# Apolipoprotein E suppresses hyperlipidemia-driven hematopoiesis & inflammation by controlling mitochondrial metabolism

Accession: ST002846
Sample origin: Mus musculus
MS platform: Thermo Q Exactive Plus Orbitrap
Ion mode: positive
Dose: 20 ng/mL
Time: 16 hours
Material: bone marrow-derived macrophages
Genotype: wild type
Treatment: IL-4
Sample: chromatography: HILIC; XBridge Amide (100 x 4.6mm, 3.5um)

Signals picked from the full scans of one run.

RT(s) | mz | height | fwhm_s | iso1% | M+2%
232 | 626.7293 | 1.8e5 | 5 | - | -
232 | 669.9215 | 1.8e5 | 9 | - | -
232 | 661.5296 | 1.7e5 | 12 | - | -
232 | 626.9517 | 1.6e5 | 10 | - | -
232 | 660.8616 | 1.5e5 | 9 | - | -
232 | 694.0360 | 1.5e5 | 7 | - | -
232 | 621.9489 | 1.4e5 | 9 | - | -
232 | 627.8974 | 1.4e5 | 7 | - | -
232 | 685.3238 | 1.3e5 | 7 | - | -
232 | 644.3165 | 1.2e5 | 7 | - | -
232 | 653.4127 | 1.1e5 | 9 | - | -
234 | 335.1061 | 1.0e6 | 7 | - | -
234 | 522.3560 | 9.8e5 | 7 | - | -
234 | 502.2933 | 8.8e5 | 7 | 29 | -
234 | 352.1327 | 5.0e5 | 7 | - | -
234 | 160.0428 | 4.5e5 | 7 | - | -
234 | 482.3248 | 3.8e5 | 7 | - | -
234 | 438.2980 | 3.5e5 | 7 | - | -
234 | 287.2219 | 3.4e5 | 8 | - | -
234 | 480.3450 | 2.8e5 | 7 | - | -
234 | 331.2049 | 2.4e5 | 7 | - | -
234 | 269.2113 | 2.3e5 | 7 | - | -
234 | 272.1859 | 2.2e5 | 5 | - | -
234 | 631.8997 | 1.2e5 | 9 | - | -
236 | 309.1268 | 5.8e5 | 7 | - | -
236 | 497.2362 | 2.5e5 | 7 | - | -
236 | 526.3145 | 1.5e5 | 7 | - | -
236 | 409.1835 | 1.5e5 | 7 | - | -
236 | 627.9984 | 9.0e4 | 9 | - | -
238 | 681.4273 | 9.0e4 | 9 | - | -
238 | 684.7311 | 7.5e4 | 7 | - | -
243 | 222.0549 | 9.0e5 | 25 | 10 | -
243 | 206.0774 | 7.8e5 | 29 | 9 | 15
243 | 241.0495 | 2.6e5 | 25 | - | -
243 | 136.9402 | 2.5e5 | 12 | - | -
243 | 237.9788 | 7.7e4 | 15 | - | -
244 | 222.0051 | 1.5e5 | 15 | - | -
244 | 83.0576 | 1.1e5 | 22 | - | -
244 | 206.0274 | 6.8e4 | 15 | - | -
246 | 183.0614 | 3.7e5 | 27 | - | -
246 | 225.0719 | 1.7e5 | 30 | - | -
246 | 199.0389 | 1.7e5 | 25 | - | -
246 | 240.0276 | 7.5e4 | 15 | - | -
246 | 240.0654 | 6.9e4 | 27 | - | -
246 | 184.0454 | 6.8e4 | 29 | - | -
248 | 224.0880 | 1.8e5 | 24 | - | -
248 | 200.0228 | 1.7e5 | 27 | - | -
248 | 321.1306 | 1.1e5 | 30 | - | -
248 | 235.0764 | 5.5e4 | 27 | - | -
250 | 146.1651 | 7.8e5 | 36 | - | -
250 | 231.1199 | 2.5e5 | 20 | - | -
250 | 253.1754 | 2.1e5 | 12 | - | -
250 | 305.1567 | 2.1e5 | 24 | - | -
250 | 187.0938 | 7.8e4 | 12 | - | -
251 | 301.2120 | 1.2e5 | 34 | - | -
251 | 343.2587 | 8.0e4 | 29 | - | -
251 | 288.2276 | 7.2e4 | 44 | - | -
251 | 349.1829 | 6.4e4 | 22 | - | -
253 | 233.0784 | 8.3e5 | 29 | - | -
253 | 60.0446 | 6.5e5 | 116 | - | -
253 | 240.1803 | 1.7e5 | 37 | - | -
253 | 226.1647 | 1.6e5 | 27 | - | -
253 | 288.2167 | 1.4e5 | 36 | - | -
253 | 365.1566 | 7.7e4 | 24 | - | -
253 | 327.8410 | 7.5e4 | 44 | - | -
253 | 225.1342 | 7.0e4 | 22 | - | -
253 | 304.1750 | 6.3e4 | 48 | - | -
253 | 223.1537 | 6.0e4 | 41 | - | -
255 | 192.1593 | 1.3e6 | 24 | 9 | -
255 | 225.0293 | 1.2e6 | 37 | - | -
255 | 344.2273 | 1.2e6 | 29 | 12 | -
255 | 388.2535 | 8.0e5 | 27 | 19 | -
255 | 261.1307 | 8.0e5 | 27 | 13 | -
255 | 184.0028 | 6.1e5 | 37 | - | -
255 | 432.2797 | 5.3e5 | 32 | 22 | -
255 | 476.3059 | 3.8e5 | 32 | 23 | -
255 | 277.1045 | 3.5e5 | 29 | - | -
255 | 287.1963 | 3.0e5 | 34 | - | -
255 | 180.1089 | 2.8e5 | 44 | - | -
255 | 182.0811 | 2.7e5 | 22 | - | -
255 | 168.0253 | 2.7e5 | 34 | - | -
255 | 285.2282 | 1.8e5 | 20 | - | -
255 | 177.1120 | 1.7e5 | 34 | - | -
255 | 324.1580 | 1.7e5 | 34 | - | -
255 | 150.0549 | 1.7e5 | 19 | - | -
255 | 414.2691 | 1.5e5 | 34 | - | -
255 | 262.2011 | 1.3e5 | 24 | - | -
255 | 126.0548 | 1.2e5 | 66 | - | -
255 | 83.0627 | 1.2e5 | 12 | - | -
255 | 131.0814 | 1.1e5 | 87 | - | -
255 | 158.1651 | 1.0e5 | 108 | - | -
255 | 268.9805 | 1.0e5 | 36 | - | -
255 | 293.1148 | 9.3e4 | 48 | - | -
255 | 288.0870 | 9.0e4 | 36 | - | -
255 | 182.1386 | 9.0e4 | 34 | - | -
255 | 284.2064 | 8.3e4 | 43 | - | -
255 | 303.1910 | 8.1e4 | 44 | - | -
255 | 146.0599 | 8.1e4 | 24 | - | -
255 | 243.0021 | 7.0e4 | 42 | - | -
255 | 328.9051 | 6.8e4 | 34 | - | -
255 | 608.3841 | 6.5e4 | 25 | - | -
255 | 345.2739 | 6.4e4 | 8 | - | -
255 | 198.0524 | 6.4e4 | 36 | - | -
255 | 458.2951 | 6.0e4 | 29 | - | -
255 | 290.1596 | 5.9e4 | 41 | - | -
255 | 479.8245 | 5.7e4 | 41 | - | -
256 | 247.1664 | 9.7e5 | 72 | - | -
256 | 404.2062 | 5.6e5 | 116 | - | -
256 | 136.0617 | 5.2e5 | 49 | - | -
256 | 207.1589 | 5.1e5 | 104 | - | -
256 | 209.0518 | 4.6e5 | 44 | - | -
256 | 258.1983 | 3.6e5 | 32 | 14 | -
256 | 170.1287 | 3.3e5 | 56 | - | -
256 | 227.1751 | 3.2e5 | 29 | - | -
256 | 302.2433 | 3.0e5 | 48 | - | -
256 | 251.1851 | 2.6e5 | 39 | - | -
256 | 520.3323 | 2.3e5 | 34 | 27 | -
256 | 209.1382 | 2.0e5 | 27 | - | -
256 | 272.1854 | 1.9e5 | 39 | - | -
256 | 332.2425 | 1.8e5 | 19 | - | -
256 | 268.1037 | 1.7e5 | 65 | - | -
256 | 129.1022 | 1.6e5 | 106 | - | -
256 | 315.2273 | 1.3e5 | 48 | - | -
256 | 564.3580 | 1.2e5 | 27 | - | -
256 | 393.1576 | 1.2e5 | 44 | - | -
256 | 84.0573 | 1.2e5 | 31 | - | -
256 | 313.2117 | 1.2e5 | 46 | - | -
256 | 257.2017 | 1.0e5 | 30 | - | -
256 | 241.1793 | 1.0e5 | 41 | - | -
256 | 245.1745 | 1.0e5 | 36 | - | -
256 | 495.7983 | 1.0e5 | 41 | - | -
256 | 304.0609 | 9.9e4 | 48 | - | -
256 | 288.2529 | 9.1e4 | 24 | - | -
256 | 284.9541 | 9.1e4 | 34 | - | -
256 | 201.9755 | 8.9e4 | 43 | - | -
256 | 80.0495 | 8.9e4 | 118 | - | -
256 | 295.1308 | 8.9e4 | 48 | - | -
256 | 300.2162 | 8.5e4 | 44 | - | -
256 | 224.0944 | 8.1e4 | 37 | - | -
256 | 259.1902 | 8.1e4 | 41 | - | -
256 | 123.0505 | 7.7e4 | 27 | - | -
256 | 211.0493 | 7.5e4 | 31 | - | -
256 | 86.0599 | 7.2e4 | 36 | - | -
256 | 273.1679 | 7.1e4 | 48 | - | -
256 | 331.2221 | 7.0e4 | 41 | - | -
256 | 196.1542 | 7.0e4 | 37 | - | -
256 | 299.1962 | 6.3e4 | 8 | - | -
256 | 155.1065 | 6.2e4 | 36 | - | -
256 | 129.1385 | 6.0e4 | 30 | - | -
256 | 202.0133 | 5.4e4 | 13 | - | -
258 | 189.0522 | 1.3e6 | 30 | 5 | 6
258 | 124.0869 | 1.1e6 | 46 | - | -
258 | 244.1905 | 4.6e5 | 41 | - | -
258 | 262.1647 | 3.6e5 | 41 | - | -
258 | 206.1385 | 3.6e5 | 32 | - | -
258 | 337.1419 | 3.1e5 | 44 | 16 | -
258 | 283.1748 | 2.6e5 | 29 | - | -
258 | 232.1541 | 2.6e5 | 39 | - | -
258 | 266.1053 | 2.4e5 | 41 | - | -
258 | 175.1076 | 2.3e5 | 39 | - | -
258 | 229.1433 | 2.2e5 | 41 | - | -
258 | 113.1072 | 1.9e5 | 46 | - | -
258 | 283.0940 | 1.6e5 | 48 | - | -
258 | 226.1799 | 1.4e5 | 39 | - | -
258 | 235.9127 | 1.4e5 | 32 | - | -
258 | 230.1748 | 1.3e5 | 39 | - | -
258 | 102.0742 | 1.2e5 | 48 | - | -
258 | 243.1588 | 1.2e5 | 36 | - | -
258 | 145.0970 | 1.1e5 | 44 | - | -
258 | 195.1319 | 1.1e5 | 25 | - | -
258 | 185.1171 | 1.1e5 | 37 | - | -
258 | 195.1151 | 1.0e5 | 27 | - | -
258 | 199.1486 | 9.4e4 | 30 | - | -
258 | 123.0599 | 9.4e4 | 24 | - | -
258 | 138.0912 | 9.2e4 | 29 | - | -
258 | 193.1182 | 9.1e4 | 41 | - | -
258 | 294.1727 | 8.9e4 | 44 | - | -
258 | 290.1959 | 8.9e4 | 39 | - | -
258 | 174.1487 | 8.9e4 | 53 | - | -
258 | 234.0817 | 8.5e4 | 27 | - | -
258 | 280.2115 | 7.9e4 | 39 | - | -
258 | 296.1347 | 7.7e4 | 30 | - | -
258 | 327.2005 | 7.1e4 | 24 | - | -
258 | 225.1483 | 7.0e4 | 43 | - | -
258 | 298.1855 | 6.9e4 | 32 | - | -
258 | 265.1408 | 6.6e4 | 70 | - | -
258 | 282.1462 | 6.6e4 | 44 | - | -
258 | 187.0575 | 6.5e4 | 42 | - | -
258 | 276.2167 | 6.3e4 | 37 | - | -
258 | 147.1684 | 6.3e4 | 27 | - | -
258 | 253.1906 | 6.2e4 | 27 | - | -
258 | 263.1852 | 6.2e4 | 13 | - | -
258 | 211.0121 | 5.7e4 | 46 | - | -
258 | 204.1229 | 5.7e4 | 30 | - | -
260 | 186.0579 | 1.4e6 | 43 | - | -
260 | 224.8921 | 6.2e5 | 53 | - | -
260 | 133.0858 | 3.9e5 | 34 | - | -
260 | 159.1127 | 3.9e5 | 111 | - | -
260 | 246.1698 | 3.0e5 | 41 | - | -
260 | 89.0596 | 3.0e5 | 32 | - | -
